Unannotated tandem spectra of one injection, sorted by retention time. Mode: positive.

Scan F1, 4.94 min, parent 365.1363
strong (>30%): 365.1368
medium (5-30%): 70.0654 95.0856

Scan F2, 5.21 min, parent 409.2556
strong (>30%): 409.2571
medium (5-30%): 70.0654 172.8936 354.2435
weak (<5%): 51.0704 72.9876 89.0738 93.0699 211.9818

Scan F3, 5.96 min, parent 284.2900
strong (>30%): 57.0704 60.0449 69.0703 71.0859 81.0700 95.0855 107.0360 109.1015 199.8431 228.9802 254.2853

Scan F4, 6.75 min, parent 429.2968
strong (>30%): 429.3017
medium (5-30%): 70.0160 81.0703 85.0288 87.9865 95.0856 115.0365 151.0756 153.1615 175.1763

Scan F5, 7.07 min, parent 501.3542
strong (>30%): 501.3563
medium (5-30%): 264.2693
weak (<5%): 84.9160 163.0274 352.2248

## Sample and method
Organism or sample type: Mus musculus
Mass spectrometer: Q Exactive
Preparation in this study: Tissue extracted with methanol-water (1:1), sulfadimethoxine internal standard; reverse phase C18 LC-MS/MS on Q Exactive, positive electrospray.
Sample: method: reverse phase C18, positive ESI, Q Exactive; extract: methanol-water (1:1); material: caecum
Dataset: ABX 3D Mouse Plates 1-16
